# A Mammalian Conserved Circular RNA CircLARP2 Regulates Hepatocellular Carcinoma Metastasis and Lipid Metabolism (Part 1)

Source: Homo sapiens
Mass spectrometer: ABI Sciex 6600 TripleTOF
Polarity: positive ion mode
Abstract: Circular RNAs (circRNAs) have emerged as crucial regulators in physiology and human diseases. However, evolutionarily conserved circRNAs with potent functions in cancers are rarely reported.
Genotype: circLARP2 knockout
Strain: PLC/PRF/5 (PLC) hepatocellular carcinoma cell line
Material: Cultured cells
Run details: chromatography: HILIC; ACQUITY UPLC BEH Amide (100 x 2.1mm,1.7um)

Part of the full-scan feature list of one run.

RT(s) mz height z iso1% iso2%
386 1003.083 4.8e3 1 35 23
386 766.046 4.3e3 1 24 26
386 981.092 4.1e3 - - -
386 690.134 3.7e3 - - -
386 62.060 3.2e3 - - -
386 173.021 2.7e3 - - -
386 491.052 2.4e3 - - -
386 449.031 2.4e3 - - -
386 1150.046 2.3e3 - - -
386 304.149 2.3e3 - - -
386 195.001 2.0e4 - - -
386 617.260 9.6e3 1 36 -
386 176.991 9.1e3 - - -
386 385.127 4.8e3 - - -
386 230.112 2.9e3 - - -
387 332.145 1.5e4 1 16 -
387 329.142 1.2e4 1 17 -
387 367.064 1.0e4 1 15 36
387 220.080 2.5e3 - - -
388 354.126 1.3e4 - - -
388 132.076 5.5e3 - - -
388 227.032 2.8e3 - - -
388 435.204 2.7e3 - - -
388 343.120 2.2e3 - - -
388 204.124 2.2e3 - - -
388 329.145 1.1e4 1 19 -
388 370.100 3.5e3 - - -
388 340.060 3.4e3 - - -
388 410.025 2.6e3 - - -
388 360.147 2.3e3 - - -
390 658.062 1.1e4 1 22 -
391 680.046 3.9e3 - - -
391 264.106 2.6e3 - - -
392 276.143 5.1e3 - - -
392 149.022 3.3e3 - - -
392 405.144 3.2e3 - - -
392 282.119 2.5e3 - - -
392 383.162 3.5e3 - - -
392 457.141 2.9e3 - - -
393 401.212 8.0e3 1 27 -
393 200.038 3.8e3 - - -
393 216.013 2.5e3 - - -
394 367.116 7.6e3 1 16 -
394 383.089 5.7e3 - - -
394 439.139 2.3e3 - - -
395 172.060 1.3e4 - - -
395 176.091 1.0e4 1 11 -
395 265.084 1.0e4 1 15 -
395 234.032 4.9e3 - - -
395 338.342 2.3e3 - - -
396 613.052 3.1e3 - - -
396 701.865 2.9e3 2 89 -
397 533.881 3.2e3 - - -
398 602.292 3.4e3 - - -
398 294.049 2.5e3 - - -
398 626.357 5.8e3 1 32 -
398 361.056 4.3e3 - - -
398 194.031 3.1e3 - - -
398 602.040 2.5e3 2 96 -
398 265.109 2.3e3 - - -
399 329.144 1.2e4 1 20 -
399 583.340 9.5e3 1 46 12
399 192.024 8.2e3 - - -
399 802.382 5.6e3 3 107 -
399 442.174 3.3e3 - - -
399 420.193 2.8e3 - - -
399 333.061 2.7e3 - - -
399 479.173 2.3e3 - - -
399 331.207 2.2e3 - - -
400 95.059 1.0e4 - - -
400 292.176 6.5e3 2 29 -
400 111.055 5.5e3 1 11 -
400 345.127 4.6e3 - - -
400 81.044 4.2e3 - - -
400 246.077 3.9e3 - - -
400 282.115 3.8e3 - - -
400 186.097 2.8e3 - - -
400 314.083 2.7e3 - - -
400 222.027 2.5e3 - - -
400 469.151 2.4e3 - - -
400 298.095 2.4e3 - - -
400 411.029 2.3e3 - - -
400 147.607 2.2e3 - - -
401 175.118 1.6e4 - - -
401 93.044 1.5e4 1 7 -
401 399.141 1.3e4 - - -
401 158.043 1.1e4 - - -
401 377.200 1.1e4 - - -
401 419.113 6.5e3 1 18 -
401 264.104 3.7e3 - - -
401 234.096 3.6e3 - - -
401 685.277 3.3e3 1 38 -
401 152.032 2.8e3 - - -
401 109.735 2.5e3 - - -
401 85.029 2.5e3 - - -
401 169.069 2.4e3 - - -
401 158.045 1.3e4 - - -
401 220.018 1.2e4 - - -
401 176.054 1.1e4 - - -
401 391.191 9.7e3 1 22 -
401 229.116 6.5e3 - - -
401 213.097 5.4e3 - - -
401 845.494 4.9e3 1 66 19
401 417.046 4.6e3 - - -
401 423.250 4.3e3 2 60 -
401 403.224 3.8e3 - - -
401 88.039 3.6e3 - - -
401 116.033 3.4e3 - - -
401 131.033 3.3e3 - - -
401 276.164 3.2e3 - - -
401 389.053 3.2e3 - - -
401 250.092 2.9e3 - - -
401 82.052 2.9e3 - - -
401 155.598 2.9e3 - - -
401 304.098 2.4e3 - - -
401 439.026 2.3e3 - - -
402 271.031 9.0e3 - - -
402 242.075 5.5e3 - - -
402 373.206 5.1e3 1 26 -
402 459.232 2.6e3 - - -
402 299.086 2.5e3 - - -
402 112.086 2.5e3 - - -
403 445.131 1.1e4 1 28 -
403 266.122 8.5e3 1 13 -
403 233.076 7.8e3 - - -
403 603.243 5.1e3 1 36 -
403 290.134 4.9e3 - - -
403 129.101 2.6e3 - - -
403 400.144 2.6e3 - - -
403 312.115 2.5e3 - - -
403 367.193 2.4e3 - - -
403 233.112 2.3e3 - - -
403 313.112 7.6e3 1 17 -
403 458.231 7.4e3 1 25 19
403 480.259 5.6e3 - - -
403 407.173 3.3e3 - - -
404 387.150 1.9e4 1 17 -
404 417.206 1.0e4 1 25 -
404 439.100 4.7e3 - - -
404 808.141 4.2e3 1 40 -
405 786.160 1.0e4 1 32 -
405 285.067 9.4e3 - - -
405 263.085 7.5e3 - - -
405 262.126 4.9e3 - - -
405 348.068 4.5e3 1 18 -
405 533.880 2.7e3 - - -
406 333.175 8.0e3 1 17 -
406 355.153 5.0e3 - - -
407 245.076 2.5e3 - - -
407 1046.492 2.3e3 2 112 -
408 1038.504 3.0e3 2 125 -
408 1027.514 2.6e3 2 115 -
409 635.097 1.7e4 1 23 6
409 657.080 3.2e3 1 29 -
409 474.250 3.0e3 1 27 -
409 366.129 2.2e3 - - -
409 325.057 1.8e4 2 23 -
409 333.568 1.5e4 2 30 -
409 649.100 1.3e4 1 24 -
409 710.089 5.4e3 1 23 -
409 474.255 2.3e3 1 36 -
410 459.166 6.0e3 - - -
410 242.078 4.1e3 - - -
410 552.185 2.6e3 - - -
411 430.227 5.2e3 1 24 21
411 452.208 3.8e3 - - -
411 233.112 3.4e3 - - -
411 475.140 3.0e3 - - -
411 468.182 2.8e3 - - -
412 171.076 1.4e4 - - -
412 241.079 1.0e4 - - -
412 304.112 9.8e3 1 17 -
412 326.095 9.3e3 1 17 -
412 202.070 5.8e3 - - -
412 90.055 2.5e3 - - -
412 252.107 2.3e3 - - -
412 144.064 1.6e4 1 7 -
412 116.070 5.3e3 - - -
412 98.059 3.8e3 - - -
412 257.051 2.4e3 - - -
413 222.995 2.4e3 - - -
414 636.081 1.1e4 - - -
414 363.186 9.1e3 1 20 -
414 265.069 7.1e3 1 15 -
414 401.142 2.3e3 - - -
414 374.213 2.2e3 - - -
414 658.061 2.2e3 - - -
415 249.094 8.1e3 - - -
415 357.066 4.1e3 - - -
415 201.014 3.9e3 - - -
415 201.086 3.0e3 - - -
415 222.998 2.3e3 - - -
416 377.054 1.6e4 1 13 12
416 393.028 5.1e3 - - -
416 431.115 4.0e3 - - -
416 210.087 4.0e3 1 12 -
416 228.114 2.7e3 - - -
416 415.141 8.5e3 1 18 -
416 612.070 5.6e3 1 27 -
416 348.177 4.1e3 2 43 -
416 276.164 2.6e3 - - -
416 365.102 2.5e3 - - -
416 634.054 2.3e3 - - -
417 274.067 4.5e3 1 13 -
417 309.127 4.2e3 - - -
417 527.155 3.8e3 - - -
417 171.094 2.9e3 - - -
418 331.109 8.6e3 1 16 -
418 347.083 7.4e3 - - -
418 389.176 7.3e3 - - -
418 261.144 5.7e3 - - -
418 309.129 4.6e3 - - -
418 260.170 3.8e3 - - -
420 188.174 8.9e3 - - -
420 310.175 2.6e3 1 22 -
420 673.314 2.3e3 2 61 -
421 260.052 1.0e4 1 8 9
421 231.096 1.0e4 - - -
421 271.089 9.8e3 - - -
421 282.033 5.2e3 - - -
421 447.216 4.2e3 - - -
421 106.049 2.3e3 - - -
422 486.177 5.8e3 1 26 -
422 417.268 3.7e3 - - -
422 242.042 3.1e3 - - -
422 173.020 2.4e3 - - -
422 423.172 2.3e3 - - -
422 502.151 2.3e3 - - -
423 652.076 1.4e4 1 22 -
423 120.065 6.5e3 - - -
423 445.152 6.2e3 1 23 -
423 461.125 3.3e3 - - -
423 308.090 2.4e3 - - -
424 246.154 5.0e3 - - -
424 674.060 3.7e3 - - -
424 495.177 3.3e3 1 26 -
424 717.866 3.2e3 2 77 -
424 262.149 2.3e3 - - -
424 605.306 5.3e3 2 66 -
424 187.069 5.0e3 - - -
424 555.310 3.0e3 1 37 -
424 499.294 2.6e3 - - -
425 306.127 5.9e3 1 16 -
425 361.169 5.5e3 1 22 -
425 359.200 3.2e3 1 31 -
425 666.996 3.1e3 3 94 -
426 227.063 1.5e4 1 10 -
426 130.049 1.3e4 1 7 -
426 188.054 8.5e3 1 7 -
426 533.879 7.3e3 - - -
426 243.035 4.8e3 - - -
426 318.176 3.8e3 - - -
426 513.126 3.5e3 1 24 -
426 142.049 3.4e3 - - -
426 134.042 2.9e3 - - -
426 328.107 2.6e3 - - -
426 76.039 2.4e3 - - -
427 295.094 5.7e3 - - -
427 546.198 4.5e3 1 26 -
428 373.217 3.3e3 - - -
428 575.213 1.0e4 1 28 -
428 329.190 4.7e3 1 22 -
428 338.339 3.2e3 - - -
429 685.278 2.7e3 1 36 -
429 403.188 2.5e3 - - -
430 502.172 4.2e3 1 25 -
430 533.882 4.0e3 - - -
431 289.003 4.4e3 - - -
431 560.073 3.9e3 1 24 -
431 355.153 3.9e3 - - -
431 429.155 3.7e3 - - -
431 412.110 2.9e3 - - -
432 267.023 1.8e4 1 8 -
432 472.162 1.0e4 - - -
432 479.243 7.0e3 1 25 -
432 284.084 5.5e3 - - -
432 761.186 4.6e3 1 37 24
432 488.134 4.1e3 - - -
432 367.086 2.6e3 - - -
432 433.202 6.1e3 1 21 -
432 611.083 3.6e3 - - -
432 298.097 3.2e3 - - -
432 300.056 3.0e3 - - -
432 442.142 2.8e3 - - -
432 474.287 2.3e3 - - -
433 213.015 7.7e3 - - -
433 320.033 4.8e3 - - -
433 359.205 3.3e3 1 29 -
433 901.519 2.5e3 - - -
433 307.099 2.3e3 - - -
434 527.155 6.1e3 - - -
434 318.172 3.8e3 - - -
434 375.221 2.7e3 - - -
434 605.221 2.6e3 - - -
434 358.206 2.5e3 - - -
434 282.995 2.5e3 - - -
434 472.271 2.5e3 3 52 -
435 810.129 8.5e3 1 31 11
435 488.232 2.9e3 - - -
435 368.153 2.4e3 - - -
436 298.051 1.8e4 1 11 -
436 221.075 4.9e3 - - -
436 505.232 4.0e3 1 36 -
436 827.383 3.3e3 1 42 29
436 451.263 2.6e3 2 59 -
436 656.194 2.5e3 - - -
436 373.169 2.5e3 - - -
436 286.659 2.4e3 2 33 -
436 586.030 2.4e3 - - -
436 686.094 1.3e4 1 24 11
436 276.117 1.2e4 - - -
436 235.091 1.0e4 1 10 -
436 262.049 7.9e3 - - -
436 784.058 4.4e3 - - -
436 292.102 4.4e3 - - -
436 245.040 4.2e3 - - -
436 336.138 3.6e3 - - -
436 451.267 2.9e3 2 51 -
436 246.094 2.8e3 - - -
436 192.028 2.8e3 - - -
436 274.090 2.6e3 - - -
437 250.092 1.2e4 1 14 -
437 264.106 9.7e3 - - -
437 234.088 8.5e3 - - -
437 310.111 3.5e3 - - -
437 662.047 3.1e3 1 35 -
437 516.310 2.8e3 1 32 -
437 446.100 2.7e3 - - -
437 280.137 2.5e3 - - -
438 248.086 8.9e3 - - -
438 258.663 5.4e3 2 42 -
438 807.395 3.6e3 1 52 -
438 580.017 3.6e3 - - -
438 546.035 3.6e3 - - -
438 488.276 3.0e3 - - -
438 365.134 2.9e3 - - -
438 399.188 2.7e3 - - -
438 232.082 1.2e4 1 21 -
438 375.185 1.0e4 1 26 -
438 282.117 9.8e3 1 20 -
438 444.086 7.1e3 - - -
438 133.060 5.4e3 - - -
438 258.660 4.9e3 - - -
438 801.436 4.6e3 1 44 -
438 385.171 4.0e3 - - -
438 638.082 3.8e3 - - -
438 651.095 3.7e3 - - -
438 247.091 3.7e3 - - -
438 359.153 3.6e3 - - -
438 296.117 3.1e3 - - -
438 407.094 2.6e3 - - -
438 294.153 2.2e3 - - -
439 405.197 1.4e4 1 17 -
439 339.141 9.8e3 1 19 -
439 529.058 9.2e3 1 24 -
439 244.090 9.1e3 - - -
439 565.133 7.7e3 1 35 16
439 357.055 6.7e3 - - -
439 124.058 6.3e3 - - -
439 220.080 6.0e3 - - -
439 293.098 4.5e3 1 23 -
439 290.099 4.3e3 - - -
439 245.077 3.7e3 - - -
439 284.078 2.4e3 - - -
439 265.110 2.4e3 - - -
440 809.006 1.9e4 1 22 8
440 422.032 1.3e4 1 13 -
440 625.111 1.0e4 1 25 -
440 261.036 8.0e3 - - -
440 538.150 6.9e3 1 21 -
440 646.038 4.2e3 1 23 20
440 173.021 3.1e3 - - -
440 572.063 3.0e3 - - -
440 380.127 2.4e3 - - -
440 274.970 2.3e3 - - -
440 1034.069 2.3e3 - - -
441 97.027 1.0e4 1 8 -
441 303.137 7.1e3 - - -
441 109.027 6.6e3 - - -
441 338.339 6.3e3 1 35 -
441 1012.086 6.2e3 1 36 -
441 150.054 5.8e3 - - -
441 84.043 4.5e3 - - -
441 811.162 4.3e3 1 37 -
441 389.155 3.7e3 - - -
441 307.031 3.6e3 - - -
441 222.097 3.6e3 - - -
441 292.981 3.4e3 - - -
441 149.023 3.1e3 - - -
441 80.048 3.0e3 - - -
441 325.043 2.8e3 - - -
441 227.066 2.4e3 - - -
441 81.033 2.3e3 - - -
442 830.987 1.1e4 1 28 9
442 98.059 1.0e4 1 8 -
442 610.242 8.8e3 1 38 12
442 108.044 6.9e3 - - -
442 420.160 5.9e3 - - -
442 442.961 5.7e3 1 17 -
442 203.048 4.9e3 - - -
